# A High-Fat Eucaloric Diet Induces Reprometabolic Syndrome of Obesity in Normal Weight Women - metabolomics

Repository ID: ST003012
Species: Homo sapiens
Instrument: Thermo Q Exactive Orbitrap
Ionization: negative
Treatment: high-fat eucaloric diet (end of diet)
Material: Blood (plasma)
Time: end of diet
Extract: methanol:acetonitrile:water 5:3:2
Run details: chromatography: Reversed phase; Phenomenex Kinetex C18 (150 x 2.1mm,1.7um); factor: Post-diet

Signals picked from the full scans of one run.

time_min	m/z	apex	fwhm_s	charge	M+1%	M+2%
0.48	87.001	9.2e4	2	-	-	-
0.48	363.997	9.1e4	2	-	-	-
0.48	641.091	3.8e5	4	-	-	-
0.48	259.013	2.2e5	3	-	-	-
0.48	522.008	1.5e5	2	2	85	-
0.48	420.010	1.2e5	2	-	-	-
0.48	230.982	9.6e4	2	-	-	-
0.48	445.969	9.6e4	2	-	-	-
0.48	370.980	5.9e4	2	-	-	-
0.49	687.027	2.8e5	2	2	77	-
0.49	175.495	2.7e5	3	-	-	-
0.49	677.541	2.6e5	1	-	-	-
0.49	299.008	2.5e5	2	-	-	-
0.49	290.006	2.1e5	2	-	-	-
0.49	188.971	1.8e5	3	-	-	-
0.49	681.035	1.6e5	4	1	50	-
0.49	686.028	1.6e5	1	-	-	-
0.49	229.984	1.5e5	4	-	-	-
0.49	86.751	1.4e5	3	-	-	-
0.49	143.959	9.1e4	3	-	-	-
0.49	75.228	9.1e4	2	-	-	-
0.49	231.979	6.0e4	2	-	-	-
0.49	87.250	5.9e4	1	-	-	-
0.49	668.054	3.5e5	3	2	75	-
0.49	356.993	2.5e5	4	-	-	-
0.49	214.025	2.2e5	2	-	-	-
0.49	678.539	2.0e5	1	-	-	-
0.49	202.987	1.8e5	2	-	-	-
0.49	217.003	1.4e5	2	-	-	-
0.49	842.560	1.2e5	1	-	-	-
0.49	298.012	1.1e5	3	-	-	-
0.49	362.998	1.1e5	4	-	-	-
0.49	501.538	1.0e5	2	-	-	-
0.49	73.230	8.2e4	2	-	-	-
0.50	375.036	2.1e5	2	-	-	-
0.50	316.993	1.6e5	3	-	-	-
0.50	140.002	1.2e5	3	-	-	-
0.50	843.559	1.2e5	2	-	-	-
0.50	412.983	1.1e5	2	-	-	-
0.50	97.967	1.1e5	1	-	-	-
0.50	240.043	1.0e5	3	-	-	-
0.50	286.982	7.2e4	1	-	-	-
0.50	327.015	3.2e5	3	-	-	-
0.50	130.032	3.0e5	2	-	-	-
0.50	171.000	2.8e5	2	-	-	-
0.50	305.063	2.7e5	2	-	-	-
0.50	212.959	2.5e5	2	-	-	-
0.50	88.039	2.4e5	2	-	-	-
0.50	659.570	2.1e5	2	-	-	-
0.50	211.987	1.9e5	3	-	-	-
0.50	82.258	1.8e5	3	-	-	-
0.50	271.025	1.7e5	3	-	-	-
0.50	254.994	1.6e5	2	-	-	-
0.50	186.979	1.5e5	3	-	-	-
0.50	269.009	1.4e5	3	-	-	-
0.50	970.133	1.2e5	3	1	83	-
0.50	257.022	1.2e5	2	-	-	-
0.50	649.047	1.2e5	2	-	-	-
0.50	73.231	1.1e5	2	-	-	-
0.50	642.093	1.0e5	3	-	-	-
0.50	262.009	1.0e5	3	-	-	-
0.50	228.990	1.0e5	2	-	-	-
0.50	670.053	8.6e4	2	-	-	-
0.50	305.999	7.7e4	3	-	-	-
0.51	289.996	4.0e5	2	-	-	-
0.51	353.996	4.0e5	4	-	-	-
0.51	101.047	3.7e5	2	-	-	-
0.51	273.073	3.4e5	3	-	-	-
0.51	100.039	3.3e5	3	-	-	-
0.51	172.008	3.0e5	2	-	-	-
0.51	299.020	2.9e5	3	-	-	-
0.51	128.034	2.7e5	1	-	-	-
0.51	98.963	1.9e5	3	-	-	-
0.51	387.035	1.9e5	2	-	-	-
0.51	256.001	1.8e5	3	-	-	-
0.51	496.046	1.7e5	3	-	-	-
0.51	169.977	1.6e5	3	-	-	-
0.51	246.086	1.5e5	2	-	-	-
0.51	257.008	1.4e5	4	-	-	-
0.51	171.076	1.3e5	3	-	-	-
0.51	283.025	1.3e5	3	-	-	-
0.51	126.030	1.2e5	8	-	-	-
0.51	330.095	2.8e5	3	-	-	-
0.51	321.042	2.6e5	2	-	-	-
0.51	444.969	2.3e5	2	-	-	-
0.51	337.021	1.7e5	3	-	-	-
0.51	268.055	1.6e5	2	-	-	-
0.51	140.045	1.4e5	8	-	-	-
0.51	345.026	1.4e5	3	-	-	-
0.51	361.020	1.4e5	3	-	-	-
0.51	217.083	1.3e5	4	-	-	-
0.51	462.069	1.3e5	2	-	-	-
0.51	97.958	1.2e5	3	-	-	-
0.51	311.020	1.0e5	3	-	-	-
0.51	189.087	9.2e4	2	-	-	-
0.51	247.057	8.6e4	2	-	-	-
0.52	194.927	3.9e5	2	-	-	-
0.52	112.936	3.9e5	2	-	-	-
0.52	173.056	3.4e5	2	-	-	-
0.52	129.018	3.2e5	6	-	-	-
